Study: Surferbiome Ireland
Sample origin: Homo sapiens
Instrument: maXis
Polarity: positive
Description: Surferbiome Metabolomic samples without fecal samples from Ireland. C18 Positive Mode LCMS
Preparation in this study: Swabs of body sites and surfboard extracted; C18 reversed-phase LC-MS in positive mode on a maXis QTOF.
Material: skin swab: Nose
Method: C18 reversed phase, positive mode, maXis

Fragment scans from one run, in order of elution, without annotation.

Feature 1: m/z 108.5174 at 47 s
96.0085 999
97.0259 246
99.9395 588

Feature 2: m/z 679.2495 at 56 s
94.0705 39
201.1745 39
207.8059 44
229.1181 50
243.1060 50
253.8181 41
254.1064 40
295.9044 40
297.1332 42
301.1316 37
301.8564 38
305.1046 51
308.2934 43
311.0463 53
324.9443 40
325.0016 59
332.0561 58
337.1028 444
338.1144 73
339.0985 47
343.8480 38
360.0803 59
362.0482 40
365.1363 999
366.1413 254
367.1397 139
368.1366 58
403.2624 43
407.1036 65
419.1962 37
457.1691 52
486.0845 73
522.9084 59
523.0494 43
540.5967 53
674.5464 40

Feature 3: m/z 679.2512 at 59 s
80.0097 84
195.9786 84
216.0531 62
246.1125 56
294.7125 67
299.9637 78
303.0355 62
315.1266 50
317.2049 59
318.9313 62
323.2627 60
327.0550 77
332.1398 56
337.1075 695
337.1535 87
338.1108 240
339.1047 70
339.1830 87
341.0196 59
360.6769 50
361.8141 43
364.9478 70
365.1364 999
365.2061 57
366.1416 217
374.1531 46
377.1157 63
379.2186 56
391.1326 45
409.2325 63
450.9473 60
455.9717 53
510.9731 50
538.1413 78
565.1008 70
677.1826 52

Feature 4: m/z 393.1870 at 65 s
105.0323 64
132.0800 58
143.1043 61
163.1788 79
168.0674 76
178.1300 87
180.0746 83
181.0796 81
181.0970 67
183.1010 100
195.0584 79
195.1028 61
195.1223 86
199.1083 90
209.0744 71
213.1090 80
231.1264 77
233.0792 999
233.1140 93
234.0828 282
235.8190 70
239.0628 71
246.0094 89
261.1104 156
269.0740 67
291.1638 84
300.0942 80
312.7243 68
319.1192 103
327.1769 68
337.2087 80
347.1697 68
355.1372 60
374.2643 61
375.1262 64
377.3226 67

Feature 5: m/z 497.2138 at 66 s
97.0278 72
144.0977 59
156.0644 59
159.8317 64
170.0576 59
178.0425 64
181.0496 79
185.0806 215
197.0839 78
210.0817 66
212.0599 56
225.1399 57
241.1111 62
249.0712 55
251.1020 65
267.1602 65
281.0992 82
285.1039 65
297.2430 62
311.0464 58
315.0452 61
317.1158 56
336.8001 116
337.1036 999
337.1446 108
338.1043 192
339.0583 113
339.1140 66
347.1328 63
348.1371 58
357.0917 57
365.1321 215
373.0424 65
395.1802 58
430.9046 65
480.3431 57

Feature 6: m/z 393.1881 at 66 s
79.9954 95
87.0462 92
111.1302 84
139.1092 95
149.0260 103
149.0600 92
167.0305 149
180.2054 101
181.0336 77
183.1005 217
191.0098 116
195.0973 88
200.0708 81
207.1188 77
209.0749 97
219.0405 68
225.0713 97
233.0787 999
233.1193 123
234.0842 241
235.0657 79
239.0475 121
240.7994 75
247.0359 73
254.1001 77
261.1094 298
278.0990 116
279.1475 116
283.0201 94
290.9502 95
295.0639 72
305.1012 141
316.0445 79
347.1957 95
357.2006 105
377.3293 108

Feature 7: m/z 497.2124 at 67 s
125.0552 100
143.1068 82
150.9786 90
153.0543 94
157.1241 75
163.0748 84
168.0778 88
183.1043 82
185.0827 178
185.1218 74
187.0307 72
187.0824 78
199.0936 104
203.0595 77
209.0832 72
211.0971 93
219.1083 90
221.0841 88
259.0737 70
261.1093 198
275.0841 77
279.1177 80
281.1006 174
291.0690 74
297.1643 100
299.1124 75
307.1568 93
337.1049 999
338.1071 359
339.1646 81
341.1644 98
365.1315 252
366.1331 97
370.1266 93
401.0503 81
460.8916 84

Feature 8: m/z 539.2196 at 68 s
149.0601 84
159.1013 78
179.1104 101
199.0964 141
225.1089 325
226.1253 154
251.0831 93
260.1082 114
267.0141 103
270.0042 93
273.0143 110
274.0795 126
279.0613 74
283.0335 67
284.3460 78
307.1010 84
337.1055 999
337.1619 103
338.1072 301
338.1357 156
338.1445 74
339.1170 101
354.0931 95
357.1745 61
357.2120 148
363.1045 63
365.1358 139
376.1820 84
378.0504 61
381.0982 89
383.0993 158
385.1681 89
403.1310 65
404.2412 139
439.1469 78
493.0648 93

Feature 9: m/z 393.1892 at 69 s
149.0363 136
167.0769 99
181.0818 97
183.0996 149
184.1009 87
196.9929 93
197.0849 141
207.0560 87
208.0268 91
209.9579 110
213.0744 99
213.1266 118
219.9595 99
221.0399 110
232.9859 89
233.0784 999
234.0802 248
235.0964 93
235.7796 85
235.8345 87
254.1954 91
257.1035 124
261.1083 174
262.1062 118
263.0435 97
271.0571 108
281.1506 116
319.0840 116
329.1650 108
335.0988 85
352.1135 93
356.0447 87
359.2061 105
360.2542 97
377.3487 93
391.2624 87

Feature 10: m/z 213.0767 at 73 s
95.0447 318
101.0574 243
105.0324 331
106.0411 205
107.0507 257
125.0573 233
133.0917 345
141.0666 308
149.0623 322
150.0626 999
150.8442 261
151.0410 369
151.0632 308
151.1031 75
157.0917 224
163.0380 462
164.8463 89
165.0714 327
170.0965 294
170.1146 163
177.0863 149
178.0637 191
179.1077 191
187.0252 219
189.0751 89
192.0744 140
193.9246 117
195.0591 219
195.0885 219
195.1123 290
195.1348 336
196.1009 107
201.0307 219

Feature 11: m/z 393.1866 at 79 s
115.1132 92
140.0744 122
149.0227 90
157.0816 94
167.0715 103
182.9939 115
183.1021 179
199.0671 148
202.0833 137
206.0702 83
208.9652 83
210.0527 140
231.0629 115
233.0803 999
234.0827 203
235.0486 116
236.0968 129
247.0018 103
253.0428 90
253.0712 90
261.1104 170
262.1091 105
271.0797 92
273.0666 118
279.1009 92
280.0349 94
281.1070 96
308.1153 142
334.0186 90
337.0991 100
340.2085 100
343.1737 129
347.1881 103
373.0461 90
373.1882 102
377.3160 87

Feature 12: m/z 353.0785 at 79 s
103.0695 90
111.0422 419
114.0930 735
124.9173 232
157.0816 329
160.0176 193
181.0870 374
183.0994 999
194.1128 122
194.2347 103
211.0623 284
215.0226 258
225.0026 348
235.1540 64
242.0409 258
273.1422 406
307.0486 142
310.3419 148
312.0321 322
314.6959 116
335.1639 226
337.2086 271
351.1919 206
351.2150 999
353.0746 277

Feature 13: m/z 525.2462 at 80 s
114.8553 133
136.0780 198
149.0600 171
162.0053 157
167.0716 222
179.0651 192
211.0970 233
213.1119 147
215.0410 257
225.1100 127
234.0762 154
236.1458 127
237.1182 123
251.0326 192
267.0822 195
268.1715 212
269.0903 140
312.9564 137
313.1006 150
313.1422 171
315.0487 233
321.0895 113
331.0681 154
337.1075 229
338.1081 150
339.1132 144
341.3351 154
365.1342 999
365.7872 267
366.1438 168
407.0681 147
410.1133 140
413.2067 195
480.3125 168
491.1288 130
523.0767 164

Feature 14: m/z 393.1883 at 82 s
115.0941 75
135.0805 73
150.0227 60
167.0302 63
175.8163 43
181.0884 74
183.1054 82
184.1013 62
207.0302 52
211.1029 45
219.0641 68
222.0783 66
223.1074 77
231.0813 47
233.0773 999
233.1144 80
234.0816 172
235.0635 53
235.0818 43
237.0755 45
244.9911 52
247.0457 69
251.0107 46
251.1367 55
261.1094 70
263.0209 57
307.0697 56
312.1904 60
332.0890 71
341.1664 49
366.2019 53
370.2031 41
374.0530 49
377.1465 48
377.3202 43
391.2032 70

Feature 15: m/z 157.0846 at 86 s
77.0311 219
87.0462 215
95.0893 208
97.0627 187
99.0432 156
101.0243 205
106.9951 111
111.0799 125
112.1131 219
113.0918 160
113.9623 170
113.9835 194
117.0300 243
124.9573 166
125.0062 232
129.0432 132
130.0591 139
134.9949 132
138.0351 149
139.0341 180
139.0704 364
140.0751 173
141.0123 173
141.0972 392
157.0850 999

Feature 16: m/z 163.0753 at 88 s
105.0337 235
106.0371 213
125.9838 171
140.0227 231
144.0007 195
145.1040 117
146.0517 245
146.0971 32
163.0734 999

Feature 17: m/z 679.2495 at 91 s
115.0429 72
163.0798 54
170.0161 51
219.0611 69
220.8654 64
236.9958 76
267.0854 71
282.0210 48
309.1422 46
327.0799 62
328.0621 50
337.1043 571
338.1079 82
339.1023 119
339.9887 46
364.6666 50
365.1362 999
365.1995 53
365.6601 53
366.1419 279
366.1903 63
367.1328 53
377.2506 56
381.0515 48
383.1147 77
395.0340 45
418.1510 43
435.9991 62
449.0326 59
455.5089 49
467.1945 52
545.9993 55
547.0309 51
575.0529 57
601.0914 43
614.1791 55

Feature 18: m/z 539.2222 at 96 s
115.9745 102
133.0643 161
149.0625 85
163.0748 87
183.1070 82
195.0503 104
206.1303 122
223.0422 85
223.1045 119
225.0446 98
225.1101 332
227.1218 106
233.0810 111
234.0704 102
267.1434 85
276.0808 119
283.1607 126
299.1105 115
301.0663 137
304.1647 85
309.0760 115
317.0562 180
323.1376 98
326.1282 104
335.0770 93
336.9025 122
337.1031 999
338.1094 269
357.1595 76
365.1339 91
369.0414 106
381.1139 100
383.2006 91
394.1024 100
478.9938 89
493.1400 100

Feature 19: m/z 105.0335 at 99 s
104.8919 133
105.0337 999
105.0690 375
105.1098 242
105.1323 230

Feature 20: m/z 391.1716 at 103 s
92.9997 80
113.1321 131
141.0927 85
149.0382 139
149.0552 78
163.0850 74
174.9843 70
177.0440 82
181.0807 101
183.0989 140
191.1389 95
193.0896 99
195.0113 87
200.0596 91
203.0624 95
205.0671 110
209.0774 110
211.0971 76
215.0957 87
216.9656 101
223.0970 131
233.0793 999
234.0777 80
234.1281 104
259.0961 103
261.1062 122
279.1576 87
304.0918 89
309.0793 99
316.1082 89
348.1892 120
351.0325 108
359.2210 76
361.1073 97
377.3241 89
389.2516 165

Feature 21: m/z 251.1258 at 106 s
82.0010 75
93.0439 194
99.0434 246
117.0861 242
118.0841 246
125.0976 202
127.0438 251
133.8567 255
152.0334 150
155.0655 273
162.0461 101
179.0043 282
189.0973 269
191.0733 238
193.0816 290
195.0644 295
197.0851 277
205.0674 167
207.0448 70
209.0633 295
215.1310 246
217.1123 172
217.1973 119
227.0232 238
231.1571 216
233.0833 220
251.1232 999

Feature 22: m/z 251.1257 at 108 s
95.0952 282
121.1002 232
151.9328 228
153.0841 223
165.0507 93
167.0615 190
169.0870 278
170.0681 207
178.0904 177
178.9855 207
182.0944 139
183.1044 219
186.1348 207
192.0057 240
192.1131 240
193.0814 190
197.1212 160
199.1274 303
204.0494 198
206.9531 185
208.0985 190
209.1149 202
215.1308 122
217.1121 278
217.1619 245
218.1296 169
220.0274 122
223.0274 207
230.0400 164
233.1013 278
235.0629 287
235.0842 211
235.1269 245
240.2262 215
243.0783 211
251.1281 999

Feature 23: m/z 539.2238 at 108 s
143.1021 74
149.0652 86
162.0763 74
170.0525 79
181.0551 62
194.0882 69
194.9781 97
202.9662 67
207.1047 87
219.0230 66
223.0927 122
225.1090 308
227.0859 67
231.0058 65
259.0611 93
283.1674 76
285.0605 105
309.1180 66
326.1928 62
329.1867 82
337.1045 999
337.1790 73
338.1091 336
339.1397 69
340.1117 60
350.0762 65
353.1190 62
365.1320 135
385.1019 90
387.1017 82
395.0817 63
429.1037 62
436.1904 62
453.0900 97
518.2828 79
526.4925 63

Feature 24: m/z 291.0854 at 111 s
77.0626 512
101.0572 410
106.0699 529
113.0941 393
118.0862 606
123.0428 367
131.9454 461
132.1030 470
132.1190 563
133.0620 470
137.0584 401
139.0380 862
161.0605 452
164.0944 546
165.0556 546
191.1473 606
197.0124 512
197.0459 504
209.1350 999
215.0550 367
225.0864 751
233.0922 444
237.1123 546
245.0316 410
246.1625 452
249.1436 367
255.0614 427
255.2741 367
257.1386 376
258.1469 410
260.0667 504
262.0901 367
272.0595 461
273.1524 401
289.0413 529
291.0840 512

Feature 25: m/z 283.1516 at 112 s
95.0855 466
97.0631 253
97.1023 313
119.0819 326
124.9530 353
127.1132 313
135.0759 413
146.0491 539
149.1402 426
153.0496 293
173.0936 326
180.9989 253
185.1147 280
186.0859 266
197.0068 246
207.0646 440
209.1148 413
209.1896 353
219.2084 380
223.0993 506
225.1025 373
230.0762 346
231.0723 480
241.0155 366
249.1467 366
263.2337 353
265.0364 559
265.0753 386
265.1472 679
265.1885 466
266.1346 260
267.0823 246
267.1292 366
275.0348 280
278.8522 420
283.1536 999

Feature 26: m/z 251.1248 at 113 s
93.1186 584
112.1427 519
124.1543 597
133.1170 610
137.0374 999
143.1116 558
151.1057 752
155.1842 687
160.9874 506
169.1232 285
177.0097 662
181.8048 78
187.0906 584
189.1244 221
192.9488 454
193.0814 571
194.0272 480
196.9873 130
197.9817 506
199.0937 674
200.0541 247
211.1434 635
215.1072 584
215.1315 389
217.0945 947
217.1413 649
217.1765 428
233.0860 610
235.0921 701
248.3128 78
249.2157 623

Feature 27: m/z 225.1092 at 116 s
93.0687 121
97.0258 92
97.9680 120
102.0670 121
105.0303 123
106.0370 108
107.0854 147
112.0752 96
112.9946 118
119.0449 129
125.9102 104
131.0835 118
139.0740 98
143.1043 123
149.0988 233
151.0362 120
152.0404 108
163.1483 102
165.0505 100
167.0664 127
167.1101 143
169.1179 102
172.1089 100
179.0571 96
184.9811 133
191.0619 96
191.1471 129
192.0110 98
197.1378 123
207.0975 118
208.1413 94
209.0744 145
209.1559 306
209.1882 104
223.0895 127
225.1090 999

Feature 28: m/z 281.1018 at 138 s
101.0633 496
110.0661 496
121.0289 459
127.0749 459
143.0924 474
155.1097 452
161.0300 733
166.0504 496
171.0647 452
175.0832 481
181.0908 511
184.0278 511
185.0826 837
187.0441 533
187.0783 533
187.1094 637
193.0949 563
202.0154 474
209.0858 481
211.0565 659
223.0562 570
234.0924 452
237.0279 600
245.1464 466
247.0954 548
247.1329 674
249.0459 540
250.1388 459
253.0553 503
253.1091 578
259.0277 792
259.0646 999
263.0890 837
267.1307 489
277.0716 518
281.0988 999

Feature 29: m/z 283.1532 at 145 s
86.0974 83
99.0472 93
99.0848 90
109.0965 87
123.0427 78
137.0956 146
141.0960 92
149.0576 83
151.0372 120
159.1188 78
161.0976 78
167.0674 103
175.0737 96
185.0932 75
187.1096 79
195.0676 76
204.0578 95
207.0989 75
215.0228 165
217.0388 87
223.1015 78
223.1394 80
230.1243 76
231.1024 95
231.1308 90
233.0829 103
241.8679 79
247.1310 169
248.1561 79
251.0872 196
265.1457 179
266.1436 166
268.0707 95
274.1387 88
281.1407 76
283.1505 999

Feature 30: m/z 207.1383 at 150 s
93.0649 231
95.0834 295
105.0344 317
107.0877 451
108.0877 354
121.0662 274
121.0968 285
123.0404 247
125.0574 370
125.0965 263
126.0976 279
129.0929 338
133.1017 559
135.1128 311
148.0836 269
149.0673 387
149.0959 419
150.0640 306
153.0885 247
160.0730 344
161.1437 269
163.0697 376
163.1180 354
164.0510 252
165.1262 483
170.1224 279
171.0805 311
173.1340 328
180.0267 247
184.0738 236
189.0669 247
189.0942 376
189.1214 478
191.1455 349
195.0474 269
207.1396 999

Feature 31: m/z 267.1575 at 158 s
83.0889 34
107.0857 45
117.0709 47
123.0796 76
133.1055 32
139.1092 34
141.0879 33
147.1345 34
157.0825 97
158.1174 36
159.0797 164
167.1050 77
169.0854 33
170.0550 34
170.0725 66
177.1339 34
185.1142 51
187.0778 73
191.0686 32
193.0898 33
195.1002 48
203.0712 73
204.0788 86
207.0967 50
213.1147 112
216.0705 44
219.1006 71
221.1485 49
231.1213 172
232.1276 40
249.1134 999
249.1486 97
250.1182 192
250.1484 66
251.1205 57
267.1570 451

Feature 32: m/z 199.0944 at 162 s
93.0707 125
95.0835 151
96.0493 208
97.0650 250
101.8824 131
107.0898 154
109.1028 154
112.0816 157
113.0602 122
113.0919 134
118.9409 137
123.0449 128
135.0782 168
137.1026 168
140.0486 162
145.1041 225
146.1043 122
155.0677 157
155.1072 142
158.9935 142
163.0697 114
165.0902 105
169.0352 230
171.0987 208
175.0290 137
177.0175 125
177.9789 168
180.1147 148
181.0851 128
181.1183 162
182.1214 182
183.1043 239
183.1338 268
190.9659 159
194.0382 185
199.0924 999

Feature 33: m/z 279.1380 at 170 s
85.0677 269
91.0528 354
95.0487 278
96.0533 350
105.0345 264
105.0651 255
109.0644 287
112.0817 273
115.0793 314
119.0863 255
120.0536 305
123.1133 255
140.1028 255
145.0994 255
159.0680 287
168.0547 318
169.1233 542
171.1274 264
181.1201 287
184.1145 363
194.0799 291
203.1022 260
211.0777 376
212.0746 394
219.0996 358
221.0754 255
225.0883 591
225.1431 300
235.0812 305
238.0959 260
243.1567 609
244.1602 287
245.1380 618
250.0795 287
261.1171 421
279.1340 999

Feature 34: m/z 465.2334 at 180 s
115.1091 121
133.0486 224
134.1051 115
135.1165 135
147.1105 113
149.0990 116
152.0700 118
153.0521 111
153.1272 621
171.1381 163
171.1586 130
177.0494 111
183.0614 118
184.0794 115
190.0989 113
207.1391 118
219.1143 115
222.0785 110
223.1292 352
261.1070 111
265.0171 113
267.1573 999
268.1591 229
271.0932 113
279.1080 110
283.1038 113
285.1143 116
295.0711 175
295.1061 241
307.1465 148
357.0695 118
379.2071 116
411.2249 110
445.1891 113
449.1497 116
451.1501 110

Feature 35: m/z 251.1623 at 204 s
91.0110 60
101.0574 58
105.0323 87
109.0674 67
117.0837 62
119.0016 60
122.0985 55
123.0801 85
130.8310 66
133.1031 62
135.0804 69
145.1064 67
151.0347 52
151.0689 84
157.1041 62
163.1179 81
163.9466 52
165.0939 68
175.0737 73
175.1111 91
187.1203 61
190.1234 64
193.1200 61
195.0779 69
205.1638 69
217.0152 74
218.0678 62
223.0984 70
227.1187 64
232.0824 83
233.1162 52
233.1465 61
233.1739 81
236.1519 53
245.1154 52
251.1611 999

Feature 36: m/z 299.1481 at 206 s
90.0539 249
96.0902 320
99.0443 275
107.0847 215
111.0778 229
115.0386 229
118.0839 249
137.0969 200
149.0610 203
155.0701 198
155.1080 206
161.1308 198
163.1093 286
179.1449 195
183.1039 218
201.0983 220
205.0812 326
209.1146 195
223.1324 372
227.1216 223
232.0824 361
237.1487 218
239.1273 206
240.1335 200
241.1449 215
247.1323 195
248.1309 200
252.1077 195
261.1381 198
263.1229 283
263.1669 306
265.1451 309
281.1395 515
282.1745 203
283.1508 366
299.1472 999

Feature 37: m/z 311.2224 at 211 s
84.0786 620
95.0861 516
96.0084 540
99.0591 677
99.0789 620
101.0574 612
105.0385 540
124.0834 516
125.0396 547
125.0963 556
127.0750 532
128.1124 564
129.0704 580
132.1212 572
159.1126 830
163.1104 547
164.1198 999
167.1096 749
167.1411 524
170.0914 604
176.1169 556
189.1264 805
193.1608 709
196.1372 564
207.1361 797
217.1208 547
218.1307 540
223.1300 588
265.1238 532
267.1714 725
271.2698 516
275.1567 588
292.0771 547
293.2082 765
309.1248 604
309.1776 524

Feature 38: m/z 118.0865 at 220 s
78.9181 101
118.0869 999

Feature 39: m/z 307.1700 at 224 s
89.0627 388
101.0575 382
108.0816 484
119.9795 426
123.1222 395
125.0909 458
127.0743 668
131.0518 401
133.0643 375
135.0413 407
135.0806 414
137.0981 375
143.1069 375
147.1201 414
149.0529 388
149.0978 477
151.1082 407
161.0988 382
163.0369 401
165.1285 420
173.1356 452
185.0949 369
185.1138 891
195.1170 395
209.1150 700
209.1523 535
234.0522 503
234.1374 395
249.1136 426
250.1991 388
265.0431 407
289.0718 375
290.2112 649
291.2011 999
300.1842 388
305.1398 643

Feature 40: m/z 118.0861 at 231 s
82.8763 85
89.0607 239
108.0154 521
118.0879 999
